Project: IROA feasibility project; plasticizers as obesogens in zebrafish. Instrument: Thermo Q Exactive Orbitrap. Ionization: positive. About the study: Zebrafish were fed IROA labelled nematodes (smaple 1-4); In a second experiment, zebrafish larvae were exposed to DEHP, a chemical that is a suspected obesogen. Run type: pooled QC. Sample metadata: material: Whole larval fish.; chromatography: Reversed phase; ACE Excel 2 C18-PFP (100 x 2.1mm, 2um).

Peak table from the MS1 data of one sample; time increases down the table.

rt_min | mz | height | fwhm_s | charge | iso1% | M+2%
15.90 | 84.057 | 6.1e4 | 1 | - | - | -
15.90 | 88.076 | 1.6e5 | 13 | - | - | -
15.91 | 111.522 | 3.3e4 | 15 | - | - | -
15.93 | 84.058 | 5.8e4 | 5 | - | - | -
15.94 | 88.076 | 1.6e5 | 4 | - | - | -
15.94 | 90.526 | 9.1e4 | 3 | - | - | -
15.94 | 90.507 | 3.3e4 | 5 | - | - | -
15.95 | 131.533 | 5.1e4 | 8 | - | - | -
15.96 | 242.178 | 3.3e4 | 3 | - | - | -
15.97 | 85.076 | 7.7e4 | 2 | - | - | -
15.98 | 74.060 | 1.1e5 | 2 | - | - | -
15.99 | 90.526 | 8.1e4 | 3 | - | - | -
16.00 | 452.239 | 2.9e5 | 103 | - | - | -
16.00 | 242.385 | 3.5e4 | 2 | - | - | -
16.00 | 434.002 | 4.0e4 | 2 | 1 | 32 | -
16.01 | 88.076 | 1.5e5 | 3 | 1 | 6 | -
16.01 | 85.076 | 1.1e5 | 1 | - | - | -
16.01 | 97.076 | 6.7e4 | 38 | - | - | -
16.03 | 74.060 | 1.2e5 | 4 | - | - | -
16.04 | 332.279 | 2.7e5 | 3 | 1 | 22 | 4
16.04 | 259.189 | 4.5e4 | 5 | - | - | -
16.04 | 360.309 | 3.5e4 | 4 | 1 | 26 | -
16.05 | 337.235 | 3.2e5 | 4 | 1 | 20 | 3
16.05 | 83.041 | 3.7e4 | 6 | - | - | -
16.05 | 90.526 | 8.6e4 | 12 | - | - | -
16.06 | 88.076 | 1.5e5 | 7 | - | - | -
16.07 | 434.467 | 4.8e4 | 2 | - | - | -
16.08 | 239.236 | 3.3e4 | 4 | - | - | -
16.08 | 85.076 | 8.1e4 | 1 | - | - | -
16.09 | 313.273 | 1.9e5 | 4 | 1 | 24 | -
16.09 | 256.263 | 2.2e5 | 3 | 1 | 17 | -
16.09 | 255.231 | 8.4e4 | 4 | 1 | 20 | -
16.11 | 85.076 | 8.7e4 | 1 | - | - | -
16.11 | 389.266 | 7.3e4 | 3 | 1 | 26 | -
16.11 | 429.261 | 3.6e4 | 3 | - | - | -
16.12 | 352.340 | 3.9e4 | 33 | - | - | -
16.13 | 85.076 | 1.2e5 | 1 | - | - | -
16.15 | 84.058 | 4.5e4 | 4 | - | - | -
16.16 | 127.111 | 2.3e5 | 3 | 1 | 9 | -
16.16 | 422.291 | 4.8e4 | 3 | 1 | 31 | -
16.16 | 80.948 | 9.7e4 | 136 | - | - | -
16.16 | 427.243 | 4.2e4 | 3 | - | - | -
16.17 | 88.076 | 1.4e5 | 2 | - | - | -
16.17 | 83.080 | 3.5e4 | 11 | - | - | -
16.17 | 282.279 | 1.5e5 | 3 | 1 | 21 | -
16.17 | 85.076 | 7.9e4 | 1 | - | - | -
16.20 | 85.076 | 7.8e4 | 1 | - | - | -
16.22 | 84.058 | 4.8e4 | 1 | - | - | -
16.22 | 74.060 | 1.4e5 | 10 | 1 | 5 | -
16.22 | 85.076 | 2.1e5 | 1 | - | - | -
16.22 | 88.076 | 1.4e5 | 6 | - | - | -
16.22 | 97.076 | 6.7e4 | 9 | - | - | -
16.23 | 281.247 | 3.6e4 | 4 | 1 | 21 | -
16.25 | 84.058 | 4.6e4 | 3 | - | - | -
16.27 | 702.209 | 4.7e4 | 3 | - | - | -
16.27 | 433.976 | 3.7e4 | 3 | - | - | -
16.27 | 85.076 | 1.1e5 | 1 | - | - | -
16.29 | 702.217 | 3.6e4 | 8 | - | - | -
16.30 | 74.060 | 1.2e5 | 5 | - | - | -
16.30 | 90.526 | 8.1e4 | 10 | - | - | -
16.30 | 85.076 | 7.7e4 | 2 | - | - | -
16.30 | 97.076 | 6.0e4 | 4 | - | - | -
16.33 | 84.057 | 4.3e4 | 2 | - | - | -
16.35 | 434.467 | 5.4e4 | 5 | 1 | 31 | -
16.36 | 84.058 | 4.9e4 | 3 | - | - | -
16.36 | 445.334 | 2.1e5 | 24 | 1 | 30 | -
16.36 | 463.361 | 6.9e4 | 23 | - | - | -
16.37 | 90.976 | 1.3e5 | 41 | - | - | -
16.39 | 90.526 | 7.6e4 | 2 | - | - | -
16.40 | 462.360 | 2.6e5 | 23 | - | - | -
16.40 | 85.076 | 1.6e5 | 1 | - | - | -
16.40 | 88.076 | 1.5e5 | 10 | - | - | -
16.41 | 85.076 | 1.7e5 | 1 | - | - | -
16.41 | 84.058 | 5.0e4 | 3 | - | - | -
16.43 | 85.076 | 1.1e5 | 1 | - | - | -
16.43 | 405.261 | 3.5e4 | 6 | 1 | 31 | -
16.47 | 90.976 | 1.4e5 | 6 | - | - | -
16.47 | 84.057 | 4.7e4 | 1 | - | - | -
16.48 | 90.526 | 7.5e4 | 6 | - | - | -
16.49 | 179.070 | 5.8e4 | 3 | - | - | -
16.49 | 84.058 | 4.5e4 | 4 | - | - | -
16.52 | 90.976 | 1.2e5 | 2 | - | - | -
16.53 | 113.071 | 3.4e4 | 2 | - | - | -
16.54 | 85.076 | 9.9e4 | 1 | - | - | -
16.57 | 90.526 | 7.7e4 | 4 | - | - | -
16.58 | 84.058 | 4.2e4 | 3 | - | - | -
16.59 | 327.323 | 4.2e4 | 75 | - | - | -
16.60 | 85.076 | 1.0e5 | 1 | - | - | -
16.60 | 342.298 | 5.4e4 | 108 | - | - | -
16.62 | 81.520 | 3.6e4 | 3 | - | - | -
16.62 | 449.337 | 3.5e4 | 7 | 1 | 31 | -
16.64 | 436.340 | 1.2e5 | 6 | - | - | -
16.64 | 190.050 | 4.9e4 | 5 | - | - | -
16.64 | 113.132 | 4.8e4 | 6 | - | - | -
16.64 | 83.040 | 3.3e4 | 4 | - | - | -
16.65 | 279.158 | 1.9e5 | 7 | 1 | 18 | -
16.65 | 167.033 | 8.4e4 | 6 | - | - | -
16.65 | 71.086 | 7.2e4 | 6 | - | - | -
16.65 | 422.327 | 5.7e4 | 6 | 1 | 35 | -
16.66 | 429.240 | 5.6e4 | 7 | 1 | 31 | 14
16.66 | 803.544 | 3.6e4 | 5 | - | - | -
16.66 | 437.345 | 3.4e4 | 7 | 1 | 21 | -
16.68 | 90.526 | 7.3e4 | 16 | - | - | -
16.68 | 84.058 | 5.1e4 | 9 | - | - | -
16.69 | 81.520 | 3.8e4 | 4 | - | - | -
16.69 | 402.357 | 5.1e4 | 5 | 1 | 25 | -
16.69 | 593.159 | 3.8e4 | 3 | 1 | 48 | 40
16.70 | 371.100 | 2.0e5 | 3 | 1 | 34 | 20
16.70 | 223.063 | 1.5e5 | 3 | - | - | -
16.70 | 634.150 | 1.5e5 | 3 | - | - | -
16.70 | 445.120 | 1.0e5 | 4 | 1 | 43 | 26
16.70 | 635.145 | 9.5e4 | 3 | 1 | 44 | 18
16.70 | 633.144 | 2.0e5 | 3 | - | - | -
16.75 | 81.520 | 3.3e4 | 2 | - | - | -
16.79 | 394.434 | 5.5e4 | 18 | - | - | -
16.79 | 393.430 | 4.9e4 | 18 | - | - | -
16.80 | 370.354 | 9.0e4 | 37 | - | - | -
16.81 | 776.228 | 3.9e4 | 15 | - | - | -
16.82 | 395.439 | 4.8e4 | 17 | - | - | -
16.83 | 392.429 | 4.1e4 | 17 | - | - | -
16.83 | 228.195 | 3.3e4 | 7 | - | - | -
16.84 | 102.535 | 3.3e4 | 9 | - | - | -
16.86 | 248.169 | 1.4e5 | 79 | 1 | 9 | -
16.86 | 115.086 | 3.9e4 | 32 | - | - | -
16.86 | 83.041 | 3.2e4 | 16 | - | - | -
16.86 | 130.061 | 4.4e4 | 71 | - | - | -
16.86 | 81.520 | 4.0e4 | 5 | - | - | -
16.86 | 225.135 | 5.1e4 | 22 | - | - | -
16.87 | 146.980 | 2.4e5 | 30 | - | - | -
16.87 | 226.951 | 1.3e5 | 27 | - | - | -
16.87 | 167.100 | 7.8e4 | 139 | - | - | -
16.87 | 82.945 | 5.0e4 | 72 | - | - | -
16.88 | 122.547 | 1.1e5 | 21 | - | - | -
16.88 | 74.096 | 9.6e4 | 74 | - | - | -
16.88 | 230.140 | 8.5e4 | 42 | - | - | -
16.88 | 130.097 | 6.2e4 | 33 | - | - | -
16.88 | 100.112 | 4.2e4 | 29 | - | - | -
16.89 | 369.350 | 3.0e5 | 72 | - | - | -
16.89 | 218.919 | 4.3e4 | 19 | - | - | -
16.89 | 383.329 | 3.2e4 | 70 | - | - | -
16.89 | 177.113 | 6.2e4 | 73 | - | - | -
16.89 | 758.219 | 4.0e4 | 20 | - | - | -
16.90 | 182.985 | 3.4e4 | 20 | - | - | -
16.91 | 81.520 | 4.0e4 | 3 | - | - | -
16.92 | 699.594 | 1.2e5 | 25 | 1 | 43 | 16
16.92 | 330.204 | 8.8e4 | 48 | - | - | -
16.92 | 721.573 | 8.6e4 | 22 | - | - | -
16.92 | 206.140 | 6.1e4 | 26 | - | - | -
16.92 | 196.864 | 4.3e4 | 26 | - | - | -
16.92 | 289.177 | 4.1e4 | 38 | - | - | -
16.92 | 999.285 | 3.4e4 | 17 | - | - | -
16.92 | 165.113 | 2.4e5 | 73 | - | - | -
16.92 | 158.964 | 4.7e4 | 29 | - | - | -
16.93 | 102.034 | 3.2e5 | 29 | - | - | -
16.93 | 90.976 | 1.9e5 | 29 | - | - | -
16.93 | 108.081 | 8.2e4 | 18 | 1 | 8 | -
16.93 | 141.102 | 4.7e4 | 28 | - | - | -
16.93 | 80.948 | 1.3e5 | 50 | - | - | -
16.94 | 94.065 | 9.2e4 | 21 | - | - | -
16.94 | 104.107 | 8.4e4 | 25 | 1 | 10 | -
16.94 | 90.526 | 6.2e4 | 7 | - | - | -
16.94 | 133.076 | 4.8e4 | 21 | - | - | -
16.94 | 100.076 | 3.7e4 | 26 | - | - | -
16.94 | 702.212 | 3.3e4 | 4 | 1 | 70 | 50
16.94 | 72.081 | 7.5e4 | 19 | - | - | -
16.94 | 81.520 | 4.0e4 | 3 | - | - | -
16.94 | 122.096 | 4.0e4 | 16 | - | - | -
16.94 | 172.152 | 3.6e4 | 75 | - | - | -
16.95 | 123.092 | 1.2e5 | 25 | - | - | -
16.96 | 110.522 | 3.2e4 | 24 | - | - | -
16.96 | 88.076 | 2.2e5 | 34 | 1 | 6 | -
16.96 | 111.066 | 1.1e5 | 16 | - | - | -
16.96 | 198.861 | 3.8e4 | 25 | - | - | -
16.96 | 102.535 | 3.4e4 | 5 | - | - | -
16.98 | 107.967 | 9.0e4 | 128 | - | - | -
16.98 | 216.922 | 1.2e5 | 27 | - | - | -
16.98 | 206.893 | 4.2e4 | 24 | - | - | -
16.99 | 722.577 | 4.7e4 | 20 | - | - | -
16.99 | 81.520 | 4.3e4 | 2 | - | - | -
17.00 | 87.055 | 7.3e4 | 39 | - | - | -
17.01 | 175.099 | 1.1e5 | 1 | - | - | -
17.01 | 117.065 | 3.1e5 | 3 | 1 | 7 | 26
17.01 | 80.050 | 2.2e5 | 4 | - | - | -
17.01 | 97.052 | 1.4e5 | 2 | - | - | -
17.01 | 114.068 | 1.1e5 | 2 | - | - | -
17.01 | 150.102 | 1.0e5 | 3 | - | - | -
17.01 | 76.039 | 6.2e4 | 3 | - | - | -
17.01 | 75.055 | 3.7e4 | 3 | - | - | -
17.01 | 190.085 | 3.3e4 | 2 | - | - | -
17.02 | 74.060 | 3.0e5 | 19 | - | - | -
17.02 | 216.123 | 4.2e4 | 1 | - | - | -
17.02 | 115.075 | 4.1e4 | 2 | - | - | -
17.02 | 116.037 | 3.8e4 | 1 | - | - | -
17.02 | 159.066 | 2.3e5 | 5 | - | - | -
17.02 | 82.042 | 1.6e5 | 1 | - | - | -
17.02 | 147.066 | 1.6e5 | 5 | - | - | -
17.02 | 111.092 | 1.4e5 | 4 | - | - | -
17.02 | 165.077 | 1.3e5 | 3 | - | - | -
17.02 | 150.090 | 8.8e4 | 3 | - | - | -
17.02 | 112.087 | 8.1e4 | 3 | - | - | -
17.02 | 127.086 | 8.1e4 | 2 | - | - | -
17.02 | 169.085 | 6.0e4 | 2 | - | - | -
17.02 | 214.108 | 5.5e4 | 3 | - | - | -
17.02 | 183.063 | 4.9e4 | 4 | - | - | -
17.02 | 119.048 | 4.7e4 | 3 | - | - | -
17.02 | 193.103 | 4.1e4 | 2 | - | - | -
17.03 | 200.092 | 2.2e5 | 4 | - | - | -
17.03 | 178.085 | 1.7e5 | 4 | - | - | -
17.03 | 81.065 | 1.2e5 | 1 | - | - | -
17.03 | 188.092 | 7.4e4 | 3 | - | - | -
17.03 | 181.108 | 6.7e4 | 2 | - | - | -
17.03 | 187.097 | 6.2e4 | 2 | - | - | -
17.03 | 156.076 | 3.6e4 | 2 | - | - | -
17.03 | 191.092 | 2.0e5 | 4 | - | - | -
17.03 | 162.090 | 1.8e5 | 2 | - | - | -
17.03 | 154.098 | 1.6e5 | 4 | - | - | -
17.03 | 100.052 | 1.3e5 | 3 | - | - | -
17.03 | 71.060 | 7.4e4 | 66 | - | - | -
17.03 | 138.102 | 2.5e5 | 4 | - | - | -
17.03 | 106.040 | 1.4e5 | 5 | - | - | -
17.03 | 121.075 | 8.3e4 | 7 | - | - | -
17.03 | 233.126 | 4.4e4 | 2 | - | - | -
17.03 | 164.082 | 4.0e4 | 2 | - | - | -
17.03 | 164.094 | 3.8e4 | 5 | - | - | -
17.03 | 101.043 | 3.5e4 | 12 | - | - | -
17.03 | 171.066 | 3.3e4 | 1 | - | - | -
17.04 | 152.082 | 3.1e5 | 4 | - | - | -
17.04 | 136.050 | 3.1e5 | 3 | - | - | -
17.04 | 93.045 | 2.3e5 | 2 | - | - | -
17.04 | 150.066 | 1.8e5 | 8 | - | - | -
17.04 | 109.040 | 1.8e5 | 5 | - | - | -
17.04 | 199.085 | 1.5e5 | 4 | - | - | -
17.04 | 166.085 | 1.4e5 | 5 | - | - | -
17.04 | 97.071 | 7.6e4 | 4 | - | - | -
17.04 | 178.112 | 6.3e4 | 5 | - | - | -
17.04 | 88.076 | 5.9e4 | 2 | - | - | -
17.04 | 90.055 | 3.7e4 | 3 | - | - | -
17.04 | 154.092 | 2.3e5 | 4 | - | - | -
17.04 | 161.094 | 2.1e5 | 2 | - | - | -
17.04 | 194.116 | 1.5e5 | 3 | - | - | -
17.04 | 85.053 | 9.6e4 | 5 | - | - | -
17.04 | 85.076 | 8.8e4 | 4 | - | - | -
17.04 | 141.066 | 7.5e4 | 3 | - | - | -
17.04 | 129.066 | 5.6e4 | 3 | - | - | -
17.04 | 101.059 | 4.9e4 | 3 | - | - | -
17.04 | 86.060 | 4.0e4 | 1 | - | - | -
17.04 | 154.061 | 3.5e4 | 2 | - | - | -
17.05 | 173.082 | 1.6e5 | 6 | - | - | -
17.05 | 115.050 | 1.5e5 | 5 | - | - | -
17.05 | 146.071 | 9.3e4 | 4 | - | - | -
17.05 | 137.058 | 7.7e4 | 4 | - | - | -
17.05 | 106.048 | 5.0e4 | 3 | - | - | -
17.05 | 117.032 | 3.2e4 | 2 | - | - | -
17.05 | 82.042 | 2.4e5 | 7 | - | - | -
17.05 | 122.047 | 2.0e5 | 4 | - | - | -
17.05 | 215.116 | 2.8e5 | 5 | - | - | -
17.05 | 120.067 | 1.0e5 | 4 | - | - | -
17.06 | 177.102 | 1.7e5 | 9 | - | - | -
17.06 | 180.089 | 1.5e5 | 6 | - | - | -
17.06 | 225.098 | 1.1e5 | 5 | - | - | -
17.06 | 137.094 | 8.9e4 | 8 | - | - | -
17.06 | 207.119 | 7.4e4 | 4 | - | - | -
17.06 | 97.059 | 5.2e4 | 3 | - | - | -
17.06 | 104.037 | 1.3e5 | 5 | - | - | -
17.06 | 150.097 | 8.6e4 | 8 | - | - | -
17.06 | 139.069 | 7.6e4 | 5 | - | - | -
17.06 | 127.063 | 6.7e4 | 3 | - | - | -
17.06 | 101.043 | 4.6e4 | 1 | - | - | -
17.06 | 71.037 | 6.9e4 | 2 | - | - | -
17.07 | 164.100 | 1.5e5 | 7 | - | - | -
17.07 | 127.069 | 2.7e5 | 6 | - | - | -
17.07 | 148.082 | 1.0e5 | 10 | - | - | -
17.07 | 135.036 | 5.7e4 | 2 | - | - | -
17.07 | 149.033 | 5.3e4 | 1 | - | - | -
17.08 | 148.074 | 1.8e5 | 7 | - | - | -
17.08 | 168.089 | 9.8e4 | 6 | - | - | -
17.08 | 175.086 | 1.5e5 | 4 | - | - | -
17.08 | 108.099 | 1.3e5 | 5 | - | - | -
17.08 | 134.060 | 1.1e5 | 7 | - | - | -
17.08 | 113.060 | 5.4e4 | 3 | - | - | -
17.08 | 174.032 | 5.1e4 | 2 | - | - | -
17.08 | 191.112 | 4.6e4 | 3 | - | - | -
17.09 | 244.138 | 7.6e4 | 6 | - | - | -
17.09 | 176.168 | 6.5e4 | 4 | - | - | -
17.09 | 248.113 | 8.0e4 | 5 | - | - | -
17.09 | 179.027 | 3.8e4 | 2 | - | - | -
17.10 | 166.061 | 1.3e5 | 7 | - | - | -
17.10 | 176.164 | 4.4e4 | 1 | - | - | -
17.10 | 174.027 | 3.6e4 | 2 | - | - | -
17.10 | 109.065 | 1.9e5 | 6 | - | - | -
17.10 | 110.075 | 6.8e4 | 6 | - | - | -
17.10 | 94.077 | 4.0e4 | 1 | - | - | -
17.10 | 107.033 | 5.9e4 | 5 | - | - | -
17.10 | 172.152 | 3.4e4 | 2 | - | - | -
17.11 | 108.039 | 1.6e5 | 5 | - | - | -
17.11 | 84.081 | 5.6e4 | 5 | - | - | -
17.12 | 149.032 | 1.1e5 | 3 | - | - | -
17.12 | 207.087 | 9.7e4 | 9 | - | - | -
17.12 | 84.064 | 1.9e5 | 9 | - | - | -
17.12 | 99.051 | 1.2e5 | 4 | - | - | -
17.12 | 125.034 | 5.6e4 | 5 | - | - | -
17.13 | 81.064 | 1.1e5 | 7 | - | - | -
17.13 | 178.108 | 5.5e4 | 3 | - | - | -
17.13 | 96.068 | 2.1e5 | 2 | - | - | -
17.14 | 105.045 | 1.4e5 | 3 | - | - | -
17.14 | 166.108 | 7.6e4 | 8 | - | - | -
17.14 | 95.024 | 3.2e4 | 5 | - | - | -
17.15 | 135.122 | 1.3e5 | 1 | - | - | -
17.15 | 107.091 | 4.0e4 | 3 | - | - | -
17.15 | 124.076 | 2.2e5 | 15 | - | - | -
17.15 | 176.042 | 4.9e4 | 2 | - | - | -
17.15 | 163.082 | 4.3e4 | 2 | - | - | -
17.15 | 83.056 | 1.1e5 | 9 | - | - | -
17.15 | 151.082 | 3.5e4 | 5 | - | - | -
17.15 | 93.032 | 3.3e4 | 4 | - | - | -
17.16 | 189.109 | 3.7e4 | 2 | - | - | -
17.16 | 123.114 | 1.1e5 | 9 | - | - | -
17.16 | 80.033 | 8.1e4 | 16 | - | - | -
17.16 | 94.076 | 7.8e4 | 2 | - | - | -
17.17 | 109.065 | 7.7e4 | 1 | - | - | -
17.17 | 120.089 | 3.6e4 | 7 | - | - | -
17.17 | 176.168 | 4.4e4 | 3 | - | - | -
17.18 | 135.120 | 1.9e5 | 2 | - | - | -
17.18 | 125.085 | 3.6e4 | 2 | - | - | -
17.19 | 135.070 | 2.7e5 | 4 | - | - | -
17.19 | 95.050 | 1.2e5 | 10 | - | - | -
17.19 | 175.098 | 1.1e5 | 6 | - | - | -
17.19 | 120.020 | 4.5e4 | 12 | - | - | -
17.19 | 121.053 | 9.0e4 | 18 | - | - | -
17.19 | 134.915 | 4.3e4 | 1 | - | - | -
17.20 | 135.122 | 1.7e5 | 1 | - | - | -
17.20 | 81.064 | 5.0e4 | 3 | - | - | -
17.20 | 133.059 | 8.1e4 | 11 | - | - | -
17.20 | 81.026 | 5.3e4 | 1 | - | - | -
17.20 | 135.038 | 2.2e5 | 8 | - | - | -
17.21 | 123.115 | 9.6e4 | 6 | - | - | -
17.21 | 96.056 | 4.4e4 | 2 | - | - | -
17.22 | 109.064 | 5.7e4 | 3 | - | - | -
17.22 | 161.024 | 6.9e4 | 2 | - | - | -
17.22 | 149.031 | 5.9e4 | 1 | - | - | -
17.23 | 123.117 | 6.4e4 | 5 | - | - | -
17.23 | 161.137 | 1.4e5 | 6 | - | - | -
17.23 | 94.077 | 6.3e4 | 1 | - | - | -
17.23 | 118.052 | 6.0e4 | 10 | - | - | -
17.23 | 163.082 | 3.8e4 | 6 | - | - | -
17.23 | 124.064 | 5.8e4 | 11 | - | - | -
17.25 | 94.029 | 5.4e4 | 8 | - | - | -
17.25 | 161.132 | 7.5e4 | 1 | - | - | -
17.25 | 149.127 | 5.6e4 | 2 | - | - | -
17.25 | 85.018 | 3.8e4 | 5 | - | - | -
17.27 | 123.044 | 5.5e4 | 5 | - | - | -
17.28 | 86.024 | 1.4e5 | 2 | - | - | -
17.28 | 161.030 | 5.6e4 | 5 | - | - | -
17.28 | 99.055 | 9.6e4 | 4 | - | - | -
17.28 | 84.068 | 2.9e5 | 11 | - | - | -
17.29 | 135.122 | 1.4e5 | 6 | - | - | -
17.31 | 135.070 | 2.1e5 | 7 | - | - | -
17.31 | 111.075 | 3.3e4 | 12 | - | - | -
17.32 | 85.060 | 5.1e4 | 6 | - | - | -
17.33 | 135.038 | 1.4e5 | 4 | - | - | -
17.33 | 161.138 | 3.3e4 | 5 | - | - | -
17.33 | 86.037 | 7.4e4 | 9 | - | - | -
17.33 | 94.029 | 4.6e4 | 6 | - | - | -
17.34 | 85.019 | 6.0e4 | 3 | - | - | -
17.34 | 86.024 | 2.8e5 | 4 | - | - | -
17.35 | 98.047 | 6.0e4 | 2 | - | - | -
17.38 | 70.029 | 7.7e4 | 7 | - | - | -
17.38 | 135.035 | 7.6e4 | 3 | - | - | -
17.38 | 80.033 | 3.7e4 | 3 | - | - | -
17.39 | 98.047 | 4.2e4 | 4 | - | - | -
17.39 | 70.029 | 7.3e4 | 6 | - | - | -
17.39 | 85.035 | 5.9e4 | 4 | - | - | -
17.40 | 85.019 | 6.1e4 | 7 | - | - | -
17.43 | 81.041 | 5.2e4 | 1 | - | - | -
17.45 | 81.041 | 5.2e4 | 3 | - | - | -
